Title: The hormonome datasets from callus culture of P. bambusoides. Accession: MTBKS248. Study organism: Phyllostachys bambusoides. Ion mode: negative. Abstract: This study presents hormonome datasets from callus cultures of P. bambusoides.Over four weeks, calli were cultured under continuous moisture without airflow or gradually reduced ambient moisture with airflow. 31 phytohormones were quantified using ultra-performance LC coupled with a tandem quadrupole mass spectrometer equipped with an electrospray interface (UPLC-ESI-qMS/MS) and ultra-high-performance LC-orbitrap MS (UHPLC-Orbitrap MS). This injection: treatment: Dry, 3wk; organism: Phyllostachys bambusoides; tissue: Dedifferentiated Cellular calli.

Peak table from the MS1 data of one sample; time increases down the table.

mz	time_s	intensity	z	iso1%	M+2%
346.962	558	2.4e3	-	-	-
349.133	559	2.4e4	-	-	-
347.198	559	2.4e3	-	-	-
347.126	562	3.4e4	-	-	-
349.141	564	2.1e4	-	-	-
349.105	564	1.9e4	-	-	-
347.135	564	4.6e5	-	-	-
349.213	567	1.6e3	-	-	-
349.163	568	2.4e3	-	-	-
347.078	569	2.9e4	-	-	-
179.014	571	2.9e4	-	-	-
174.049	572	9.9e2	-	-	-
174.122	574	9.5e2	-	-	-
179.108	576	2.1e3	-	-	-
179.088	577	6.0e4	-	-	-
173.995	579	9.6e2	-	-	-
178.958	581	7.9e2	-	-	-
179.119	582	1.5e4	-	-	-
179.091	584	1.0e3	-	-	-
179.030	586	7.2e2	-	-	-
174.085	589	1.3e5	-	-	-
174.122	592	7.5e3	-	-	-
174.078	593	1.3e3	-	-	-
178.999	594	3.7e3	-	-	-
174.096	596	1.4e3	-	-	-
179.056	596	5.7e3	-	-	-
179.046	597	2.9e3	-	-	-
179.083	598	1.1e3	-	-	-
174.049	598	1.3e3	-	-	-
178.994	599	3.7e3	-	-	-
179.035	604	1.6e5	-	-	-
173.995	605	8.9e2	-	-	-
179.048	607	5.2e4	-	-	-
179.010	613	9.7e3	-	-	-
179.002	613	3.6e3	-	-	-
174.020	616	1.6e3	-	-	-
174.077	616	9.8e2	-	-	-
179.119	616	2.0e4	-	-	-
174.097	618	2.2e3	-	-	-
174.122	624	5.5e3	-	-	-
178.958	629	8.0e2	-	-	-
178.994	631	3.8e3	-	-	-
174.049	632	1.5e3	-	-	-
179.079	633	3.5e3	-	-	-
179.088	635	7.9e5	-	-	-
173.995	636	9.2e2	-	-	-
174.028	637	1.0e3	-	-	-
179.080	637	3.8e3	-	-	-
174.085	638	6.7e4	-	-	-
174.020	640	1.9e3	-	-	-
174.110	641	1.2e3	-	-	-
174.041	644	2.3e3	-	-	-
174.056	645	6.3e3	-	-	-
174.049	645	1.5e3	-	-	-
179.108	647	1.7e3	-	-	-
173.926	647	1.2e3	-	-	-
179.108	650	1.5e3	-	-	-
174.078	652	8.2e2	-	-	-
179.084	653	5.7e2	-	-	-
179.075	653	1.1e3	-	-	-
174.049	658	1.7e3	-	-	-
174.110	659	2.5e3	-	-	-
174.078	660	1.1e3	-	-	-
179.072	661	4.8e5	-	-	-
174.122	663	2.1e4	-	-	-
179.081	663	2.3e3	-	-	-
174.077	667	3.3e3	-	-	-
179.062	668	1.8e3	-	-	-
179.063	672	3.1e3	-	-	-
179.064	674	2.3e3	-	-	-
179.082	675	1.4e3	-	-	-
173.995	680	1.3e3	-	-	-
174.049	682	1.4e3	-	-	-
179.035	682	1.4e6	-	-	-
174.020	684	1.5e3	-	-	-
179.063	684	2.7e3	-	-	-
179.108	686	1.8e3	-	-	-
178.958	688	1.4e3	-	-	-
263.035	691	4.6e3	-	-	-
262.935	691	1.3e3	-	-	-
263.112	693	2.4e4	-	-	-
269.140	693	2.5e5	-	-	-
269.124	695	2.6e3	-	-	-
263.056	696	4.7e3	-	-	-
263.093	699	7.0e4	-	-	-
269.059	699	1.5e3	-	-	-
268.999	702	1.2e3	-	-	-
263.068	703	2.3e3	-	-	-
269.249	703	1.7e3	-	-	-
263.042	704	1.5e3	-	-	-
262.935	707	1.7e3	-	-	-
263.139	708	4.7e3	-	-	-
269.059	709	2.7e3	-	-	-
263.042	709	1.3e3	-	-	-
269.124	713	1.7e3	-	-	-
269.115	714	1.2e3	-	-	-
262.935	714	1.6e3	-	-	-
269.249	714	1.7e3	-	-	-
269.044	715	2.3e3	-	-	-
263.042	719	1.3e3	-	-	-
269.249	719	1.4e3	-	-	-
263.093	722	4.8e4	-	-	-
263.042	724	1.4e3	-	-	-
269.167	725	7.5e3	-	-	-
269.078	727	2.0e3	-	-	-
269.123	727	1.7e3	-	-	-
269.115	728	2.9e3	-	-	-
263.129	728	1.2e4	-	-	-
263.122	730	2.2e3	-	-	-
269.103	731	2.6e5	-	-	-
262.935	732	1.6e3	-	-	-
263.140	733	1.3e3	-	-	-
269.067	734	3.4e3	-	-	-
263.042	734	2.0e3	-	-	-
263.068	735	2.7e3	-	-	-
269.176	737	1.6e4	-	-	-
269.023	738	2.2e3	-	-	-
269.212	739	6.2e3	-	-	-
269.129	739	1.3e3	-	-	-
263.150	740	3.2e5	-	-	-
269.059	741	2.6e3	-	-	-
263.035	743	2.4e3	-	-	-
269.094	743	1.2e4	-	-	-
269.159	745	3.7e3	-	-	-
269.045	745	4.5e3	-	-	-
263.104	747	6.9e5	-	-	-
263.139	749	4.7e3	-	-	-
269.151	749	4.1e3	-	-	-
269.249	749	1.6e3	-	-	-
269.025	751	1.1e3	-	-	-
269.059	753	2.1e3	-	-	-
263.093	756	1.6e6	-	-	-
263.069	759	2.8e3	-	-	-
262.976	759	2.4e3	-	-	-
263.041	759	2.3e3	-	-	-
269.059	761	2.5e3	-	-	-
269.151	763	5.0e3	-	-	-
269.046	765	2.3e3	-	-	-
263.150	768	1.8e4	-	-	-
269.006	768	1.6e3	-	-	-
269.249	769	1.5e3	-	-	-
262.934	769	1.2e3	-	-	-
263.129	772	5.4e4	-	-	-
269.176	774	1.8e4	-	-	-
263.140	774	1.5e3	-	-	-
269.060	776	1.7e3	-	-	-
269.124	776	1.6e3	-	-	-
263.035	776	1.3e3	-	-	-
269.130	777	5.6e3	-	-	-
269.103	779	5.5e4	-	-	-
263.177	781	3.8e3	-	-	-
263.068	783	2.3e3	-	-	-
269.166	784	1.1e6	-	-	-
269.124	786	1.8e3	-	-	-
263.129	787	1.9e5	-	-	-
269.082	788	2.1e3	-	-	-
263.041	789	4.2e3	-	-	-
269.046	789	2.9e3	-	-	-
269.025	790	2.4e3	-	-	-
263.025	790	5.0e3	-	-	-
269.140	792	2.7e5	-	-	-
269.059	794	2.0e3	-	-	-
268.999	797	5.0e4	-	-	-
263.177	800	1.5e3	-	-	-
269.115	802	1.6e3	-	-	-
269.131	803	1.2e3	-	-	-
263.069	804	2.0e3	-	-	-
269.159	805	2.7e3	-	-	-
269.124	806	1.9e3	-	-	-
262.935	807	1.5e3	-	-	-
269.115	808	9.9e2	-	-	-
263.140	810	9.6e2	-	-	-
268.999	811	2.1e4	-	-	-
263.035	811	1.6e3	-	-	-
262.976	812	1.1e3	-	-	-
269.082	812	6.2e3	-	-	-
262.935	814	1.5e3	-	-	-
269.006	814	1.2e3	-	-	-
262.976	815	1.0e3	-	-	-
262.935	817	1.6e3	-	-	-
263.041	818	1.7e3	-	-	-
269.168	819	1.2e3	-	-	-
269.115	820	1.5e3	-	-	-
262.988	823	1.1e4	-	-	-
269.006	824	1.4e3	-	-	-
269.123	824	1.1e3	-	-	-
262.976	827	9.9e2	-	-	-
263.035	828	1.6e3	-	-	-
262.934	830	1.6e3	-	-	-
269.082	831	4.1e4	-	-	-
263.140	832	1.3e3	-	-	-
269.124	834	2.4e3	-	-	-
269.006	834	1.1e3	-	-	-
269.249	836	1.5e3	-	-	-
269.115	838	1.4e3	-	-	-
269.095	838	1.2e3	-	-	-
262.935	839	2.1e3	-	-	-
262.976	839	1.1e3	-	-	-
269.059	839	3.9e3	-	-	-
263.042	840	1.3e3	-	-	-
